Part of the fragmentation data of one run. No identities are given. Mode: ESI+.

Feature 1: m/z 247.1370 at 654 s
91.0520 7; 93.0717 4; 107.0687 5; 107.0849 4; 124.0872 100; 124.0966 23; 125.0925 12; 135.1154 4; 145.0011 7; 147.0320 4; 148.0895 32; 151.0756 4; 163.1550 4; 165.0136 3; 165.0275 8; 165.0986 5; 188.1214 4; 189.1149 5; 205.1594 4; 207.0389 3; 216.1344 4

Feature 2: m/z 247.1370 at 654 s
91.0541 8; 93.0747 4; 107.0659 5; 124.0830 54; 124.0919 100; 125.0858 4; 125.0952 10; 135.1251 6; 137.0490 4; 148.0275 5; 148.0877 23; 149.0908 4; 165.0239 5; 165.0521 4; 166.1157 5; 189.1587 5; 205.1073 4; 207.0340 4; 207.0699 4

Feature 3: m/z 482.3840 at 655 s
89.0606 67; 132.0801 5; 133.0876 100; 134.0909 5; 151.1020 6; 156.0641 7; 177.1121 19; 177.1281 18; 239.1518 9; 256.2629 5; 257.0113 4; 265.2036 4; 283.1725 35; 283.1869 31; 284.1696 4; 354.1740 5; 369.1269 4; 391.1700 4; 393.2556 5; 441.2829 8; 442.3011 4; 465.3764 4

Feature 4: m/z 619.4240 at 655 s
253.0797 27; 406.7587 27; 413.4746 25; 479.2987 37; 490.0223 100; 519.7377 24

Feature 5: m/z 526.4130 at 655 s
89.0622 80; 133.0862 100; 134.0911 9; 177.1130 30; 177.1237 7; 178.1150 3; 178.1256 9; 219.0256 3; 221.1360 5; 222.1383 4; 239.1369 3; 239.1607 4; 240.1568 7; 253.0264 3; 266.1702 3; 269.1486 3; 281.2389 5; 283.1644 4; 283.1816 8; 287.0470 3; 327.1990 29; 327.2161 29; 327.2254 9; 328.2076 3; 357.2126 3; 391.2827 3; 409.2062 4; 444.9842 4

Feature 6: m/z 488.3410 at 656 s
247.0516 50; 365.1717 50; 373.7687 56; 405.9608 100; 426.2497 52; 473.3244 72

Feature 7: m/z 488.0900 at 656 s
314.1179 86; 361.2276 70; 365.1944 60; 373.2354 100; 419.8521 63; 479.8510 63

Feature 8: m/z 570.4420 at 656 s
87.0427 9; 89.0586 18; 89.0676 6; 90.0636 14; 117.0870 4; 131.0725 8; 133.0859 100; 144.0744 6; 151.0760 4; 177.1096 51; 196.1377 6; 221.1354 6; 236.9461 4; 259.1297 4; 265.1736 6; 279.1245 4; 288.8409 4; 293.2012 4; 309.1957 6; 327.1904 6; 343.0039 4; 371.2270 65; 400.7816 10; 400.8055 7; 426.9996 6; 456.7773 4; 486.1115 4; 535.4778 5

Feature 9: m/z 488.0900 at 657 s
407.1409 100

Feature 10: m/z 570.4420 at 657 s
87.0464 5; 89.0575 18; 89.0632 26; 133.0863 100; 133.0966 15; 177.1118 43; 177.1221 11; 178.1230 6; 179.1216 8; 221.1358 5; 239.1505 4; 252.8071 6; 253.8630 7; 265.1662 9; 283.1765 10; 297.9295 5; 299.2627 7; 302.2101 4; 325.2797 6; 327.2054 6; 371.2290 65; 372.2321 5; 372.2531 21; 436.0528 5; 447.8797 4; 479.3383 7; 511.2731 5; 531.0573 5

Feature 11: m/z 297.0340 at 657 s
71.0840 8; 73.0516 13; 79.0574 35; 82.0593 18; 83.0531 21; 95.0877 16; 109.1055 9; 113.0644 10; 131.0811 10; 166.9957 12; 192.9774 8; 193.0634 10; 194.0810 8; 207.0358 30; 238.2320 15; 248.9881 34; 249.0036 8; 249.9749 24; 249.9954 33; 256.2641 67; 265.0181 96; 265.0361 29; 266.0233 31; 269.2553 10; 269.7778 8; 281.0482 100; 281.0588 70; 282.0546 34

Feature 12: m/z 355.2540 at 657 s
99.9703 28; 107.0493 16; 134.0832 24; 137.1286 33; 149.0212 16; 151.0726 15; 160.1147 15; 164.8824 43; 185.0187 21; 193.1169 15; 203.0856 15; 210.8817 16; 241.0781 15; 243.0857 16; 250.1983 16; 255.8676 100; 256.2363 21; 265.1841 20; 266.9969 21; 267.0066 28; 273.1386 15; 285.1514 23; 294.0522 16; 308.7871 19; 314.2282 16; 315.1853 16; 341.0067 15

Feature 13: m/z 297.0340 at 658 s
69.0694 4; 79.0581 4; 82.0725 5; 95.0846 11; 119.0826 6; 127.0737 6; 127.1068 4; 142.9702 4; 143.0033 4; 149.0529 5; 151.1065 4; 160.9738 8; 168.1051 5; 175.0121 4; 196.9016 8; 203.0001 4; 207.0323 17; 211.1254 6; 248.9905 15; 250.9833 4; 256.2586 26; 256.2740 23; 265.0210 100; 266.0391 8; 277.9712 15; 281.0522 89; 282.0427 4; 282.0591 10

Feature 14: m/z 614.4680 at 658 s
64.9760 6; 89.0590 41; 89.0661 15; 131.0748 6; 133.0869 88; 134.0909 9; 165.0845 6; 177.1157 59; 189.0569 8; 221.1339 13; 283.1736 11; 283.1844 12; 288.0190 6; 309.1844 7; 329.9335 8; 331.1462 6; 365.1280 7; 371.2260 11; 371.2459 7; 382.9618 8; 391.3074 15; 397.2478 14; 415.2636 100; 416.2553 17; 431.7632 6; 438.9512 6; 501.3080 14; 578.4639 9

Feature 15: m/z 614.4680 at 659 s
89.0557 5; 89.0625 27; 118.1053 6; 131.0724 20; 133.0869 100; 136.1061 5; 177.0986 7; 177.1145 47; 178.1159 5; 219.1225 6; 243.0113 18; 246.9850 6; 266.1054 7; 266.1684 7; 281.0607 6; 310.1644 5; 327.2038 15; 343.2223 6; 378.7585 7; 415.2543 57; 416.2457 6; 416.2746 7; 461.8137 7; 473.1998 14

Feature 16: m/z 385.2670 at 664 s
95.0909 35; 109.0973 35; 112.1154 99; 116.9176 35; 153.1401 45; 154.0121 31; 158.0192 31; 167.0954 36; 221.1171 43; 287.1618 47; 297.1657 31; 302.8925 31; 311.1329 31; 321.9688 48; 344.2216 45; 344.2370 100; 345.2353 74; 345.2517 48; 368.2296 36

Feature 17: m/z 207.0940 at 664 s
83.0532 5; 83.0600 25; 83.0635 12; 84.0433 5; 84.0502 5; 84.9571 55; 84.9633 100; 97.0608 7; 97.9514 10; 98.9614 11; 104.0546 5; 105.0688 5; 107.0557 6; 119.0886 5; 121.0309 7; 123.0768 6; 124.0903 34; 124.9561 12; 124.9641 11; 130.0733 5; 137.0961 7; 148.0852 21; 148.0919 48; 149.0895 7; 149.0974 6; 165.1104 11; 178.0775 5; 193.0973 11

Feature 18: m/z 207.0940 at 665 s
83.0630 15; 84.0667 4; 84.9607 100; 94.0731 6; 97.9474 3; 97.9521 8; 98.9633 39; 107.0063 5; 109.1062 4; 121.0270 3; 121.0686 5; 124.0876 46; 124.9650 12; 124.9724 7; 125.0914 3; 125.0987 4; 125.9805 3; 125.9866 3; 135.0828 3; 148.0878 41; 149.0624 3; 149.0921 8; 165.1247 6; 166.1126 4

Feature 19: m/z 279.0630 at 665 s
129.0711 1; 173.0521 3; 201.0469 100; 202.0521 10

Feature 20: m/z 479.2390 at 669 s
156.0560 42; 156.0636 21; 157.0635 51; 157.0735 30; 164.0803 12; 183.0810 20; 184.0882 23; 187.0176 10; 205.0319 14; 206.0350 10; 223.0766 11; 251.8071 11; 294.0606 12; 317.1440 10; 317.1606 21; 317.1728 27; 318.1619 97; 318.1756 100; 319.1699 34; 367.1357 97; 368.1534 10; 391.2085 10; 394.2265 11; 431.2542 10; 438.3004 10

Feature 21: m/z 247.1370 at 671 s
67.0324 5; 83.0607 12; 93.0723 5; 107.0602 15; 124.0852 100; 124.0935 83; 124.9934 5; 148.0894 60; 149.0899 5; 165.1093 8; 187.1414 9; 190.1532 6; 192.0808 6; 207.0348 4

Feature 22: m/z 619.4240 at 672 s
96.9315 100; 319.2368 27; 397.1353 40; 407.0154 26; 458.1400 26; 460.1906 21; 520.4806 20; 578.1776 20

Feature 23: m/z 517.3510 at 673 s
232.9100 51; 310.9166 59; 312.7555 57; 328.1038 59; 341.0426 76; 341.1852 49; 354.7784 54; 412.2507 57; 436.7714 81; 477.2099 57; 479.1962 100

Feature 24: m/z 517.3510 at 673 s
300.9896 64; 355.0849 100; 394.8555 62; 451.0232 85; 472.4097 54; 473.3142 77

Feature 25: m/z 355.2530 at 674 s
96.0951 44; 109.0997 91; 111.0998 44; 113.0400 47; 135.0466 42; 148.0556 58; 153.1298 40; 177.1275 49; 177.9210 40; 187.0279 40; 189.1091 56; 209.1125 40; 217.1128 42; 254.8679 100; 255.8611 47; 256.8799 40; 263.1592 44; 281.2157 73; 309.1344 40

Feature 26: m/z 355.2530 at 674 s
104.9997 60; 137.0615 28; 149.0638 41; 165.0826 27; 165.8748 29; 172.9878 24; 179.1074 23; 179.1398 42; 182.8783 23; 189.0566 41; 203.1427 34; 211.0828 29; 211.8878 44; 215.8626 23; 231.1367 32; 233.9070 24; 251.1395 29; 252.1834 39; 253.1725 24; 254.8658 49; 254.8812 33; 254.9782 60; 255.8655 24; 272.8889 100; 274.1624 25; 315.2931 29; 316.0952 46; 355.2567 80

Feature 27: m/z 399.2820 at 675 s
122.0751 21; 123.1146 23; 133.0903 27; 133.9237 30; 152.0027 27; 164.0948 21; 169.0134 27; 171.1042 27; 184.8996 32; 186.0102 37; 203.0387 24; 207.0956 26; 208.0670 27; 243.0568 22; 268.9421 25; 272.0707 40; 273.1135 21; 399.2802 100

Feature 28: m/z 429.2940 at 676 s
137.0297 51; 149.0303 88; 192.0780 49; 200.8562 44; 232.1029 44; 250.8827 51; 251.0174 61; 253.0885 66; 295.0702 49; 303.0836 100; 315.1573 54; 383.2069 54; 384.1720 56

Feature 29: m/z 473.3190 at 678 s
203.0673 78; 263.2385 84; 290.0397 62; 299.0779 68; 343.9716 97; 390.9205 100; 415.2817 68; 429.2595 49; 432.9895 49; 433.2129 73; 446.2476 70; 447.2622 49; 456.2458 65

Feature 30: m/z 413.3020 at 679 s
80.9468 82; 201.0358 76; 205.9744 73; 256.1117 100; 293.1725 55

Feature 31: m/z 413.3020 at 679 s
82.9399 60; 196.9704 60; 214.1535 57; 309.1356 57; 321.8836 57; 329.3257 60; 347.0980 60; 395.2926 93; 396.2827 60; 413.2963 100

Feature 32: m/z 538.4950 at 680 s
82.9440 4; 85.0109 5; 88.0794 8; 133.0867 4; 145.1039 4; 185.8806 4; 231.2455 4; 244.0648 4; 256.2656 100; 257.2746 7; 274.2757 4; 285.0059 4; 302.3080 4; 309.2825 39; 310.2794 4; 319.0071 5; 337.3130 9; 358.0311 5; 367.9181 4; 370.1238 5; 374.2558 4; 391.3058 4; 393.2553 5; 401.2250 5; 402.7571 4; 439.8024 4

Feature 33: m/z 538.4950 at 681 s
70.0639 3; 88.0750 3; 89.0631 3; 112.1109 3; 115.0846 3; 125.1284 3; 133.0828 3; 155.0995 5; 178.8993 3; 217.0867 3; 228.2220 3; 230.2473 3; 256.2647 100; 257.2688 17; 263.2057 5; 286.3337 3; 296.9043 4; 307.2654 3; 309.0636 3; 309.2784 25; 309.2881 19; 310.2801 19; 322.9811 3; 385.1849 4; 495.2629 3; 512.3290 5; 529.1429 4

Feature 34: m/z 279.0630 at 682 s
173.0522 3; 201.0463 100; 202.0509 10

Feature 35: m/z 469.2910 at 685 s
133.0885 63; 134.0869 57; 139.0578 51; 181.1292 77; 193.0656 51; 228.2250 54; 235.9465 51; 269.2379 54; 272.0845 51; 296.9795 100; 304.1543 51; 325.0261 54; 405.1137 57; 412.1962 57

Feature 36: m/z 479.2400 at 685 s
72.0933 7; 156.0496 22; 156.0596 28; 157.0619 12; 157.9545 7; 158.9628 5; 183.0777 11; 183.0897 7; 184.0976 8; 200.8688 5; 205.0244 16; 206.0406 14; 269.0309 5; 317.1583 23; 318.1438 11; 318.1668 100; 318.1836 19; 319.1695 5; 355.8310 10; 367.1306 40; 367.1487 19; 368.1478 18; 397.9883 15; 423.1512 8; 439.1632 7

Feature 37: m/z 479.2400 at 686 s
89.0583 5; 90.0554 5; 107.9738 8; 133.0838 10; 156.0557 69; 157.0618 14; 183.0758 4; 183.0927 16; 184.0869 5; 205.0339 5; 206.9485 5; 225.0749 11; 284.1328 4; 300.9871 4; 301.1516 4; 303.2363 12; 311.1353 4; 317.1481 10; 317.1658 5; 318.1654 100; 319.1648 22; 326.9612 9; 367.1396 35; 367.1518 20; 368.1385 20; 395.0815 4; 399.2076 10; 438.3208 6

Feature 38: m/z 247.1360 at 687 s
66.0303 3; 79.0540 4; 83.0592 10; 84.0695 3; 107.0605 3; 121.1005 3; 123.0983 3; 124.0838 80; 124.0921 100; 125.0950 8; 141.0163 4; 148.0842 12; 164.1442 4; 187.0719 3; 202.0449 3; 207.0349 4; 232.1004 3

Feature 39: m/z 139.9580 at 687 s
57.9320 5; 66.8893 11; 71.0512 8; 80.9705 6; 80.9773 14; 98.9599 13; 98.9653 30; 98.9841 7; 100.0786 100; 115.0528 7; 124.0756 7

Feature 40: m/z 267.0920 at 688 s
95.0847 31; 98.9832 100; 105.0749 6; 109.1021 19; 113.0691 28; 136.0606 7; 151.0733 5; 158.0040 9; 160.1140 6; 170.9960 5; 183.0937 6; 219.1233 12

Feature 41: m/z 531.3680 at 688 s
184.9315 69; 281.0065 73; 283.0404 81; 362.9081 73; 374.2622 69; 408.7688 81; 464.2441 100; 490.3061 73; 491.3247 69; 513.0593 69

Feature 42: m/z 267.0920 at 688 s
93.0751 7; 95.0848 12; 97.1089 7; 98.9871 100; 98.9947 45; 99.0541 8; 109.0651 5; 109.1002 19; 109.1103 14; 112.9909 6; 129.1419 6; 134.1032 6; 135.0838 6; 136.0673 8; 145.0296 8; 185.0298 5; 206.0919 7; 211.0559 5; 240.0159 8

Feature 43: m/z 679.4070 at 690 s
269.0444 2; 351.7737 2; 377.9364 2; 437.9980 2; 457.8818 2; 508.8169 2; 528.8679 2; 602.9788 2; 638.9515 2; 670.4384 2; 679.4162 100

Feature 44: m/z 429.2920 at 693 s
110.0409 46; 158.9646 34; 169.0511 69; 183.0732 36; 226.9547 52; 273.1140 100; 301.0781 31; 332.2227 27; 337.1200 36; 364.4480 27; 373.2154 30; 411.3129 67; 412.3014 30

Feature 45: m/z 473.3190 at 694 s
105.0676 19; 156.9692 62; 203.8859 20; 205.0811 33; 275.1143 19; 289.1380 19; 291.9186 21; 301.0876 21; 315.1542 24; 369.8449 21; 390.9630 23; 391.1640 21; 433.1319 20; 433.1762 20; 447.2748 100

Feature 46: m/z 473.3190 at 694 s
64.9766 55; 98.9190 58; 141.0691 73; 161.1362 55; 171.1176 100; 201.0376 61; 226.1796 70; 296.8605 100; 303.1608 70; 323.1445 94; 351.0625 61; 362.9994 67; 390.1081 73; 390.9739 82; 391.8118 88; 410.2428 79; 447.2601 88; 464.3246 58

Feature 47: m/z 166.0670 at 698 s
77.0388 6; 83.0596 7; 84.9620 13; 93.0684 7; 107.0612 5; 107.0680 40; 121.0770 8; 123.0779 6; 124.0898 100; 133.0867 16; 136.0742 6; 136.0824 20; 139.0545 8; 149.0924 6

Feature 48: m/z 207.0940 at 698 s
83.0571 11; 83.0646 23; 84.9622 100; 97.9508 5; 97.9602 5; 98.9550 5; 98.9654 31; 105.0692 7; 107.0461 6; 109.0716 21; 110.0624 6; 124.0898 81; 124.9599 5; 124.9738 8; 146.0414 10; 148.0850 57; 148.1024 14; 149.0558 5; 149.0954 7; 162.0896 8; 164.1382 6; 165.1107 11; 166.1008 7; 166.1227 6; 191.0613 6; 207.0918 5

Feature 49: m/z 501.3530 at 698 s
103.0258 15; 215.0647 16; 215.1027 17; 257.0548 19; 275.1239 16; 277.1699 53; 299.0096 15; 305.2177 37; 339.2562 20; 343.0307 100; 362.0237 40; 379.7856 16; 390.4682 25; 402.0518 21; 494.4034 20

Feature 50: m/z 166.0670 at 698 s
69.0415 6; 84.9608 11; 95.0486 6; 97.0296 8; 103.0524 12; 105.0725 5; 107.0617 12; 109.0785 14; 120.0521 5; 123.0742 9; 124.0891 100; 125.0846 9; 126.0490 7; 139.0497 5; 148.1168 8

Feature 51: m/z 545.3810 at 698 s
133.9950 17; 165.9253 8; 206.8982 10; 218.1572 9; 266.9543 10; 276.1958 8; 281.1675 8; 351.3063 8; 353.3255 7; 389.2230 9; 423.1360 9; 482.9350 19; 485.2904 11; 494.2943 12; 499.2764 7; 545.3843 100

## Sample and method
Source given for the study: cover crops
Preparation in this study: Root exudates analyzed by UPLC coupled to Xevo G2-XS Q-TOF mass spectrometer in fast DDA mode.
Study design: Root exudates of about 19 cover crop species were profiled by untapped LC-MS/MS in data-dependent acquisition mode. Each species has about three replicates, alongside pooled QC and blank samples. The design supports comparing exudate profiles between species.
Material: root exudate
Project: CoverCrop RootExudates LCMS/MS DDA
Keywords: cover crops
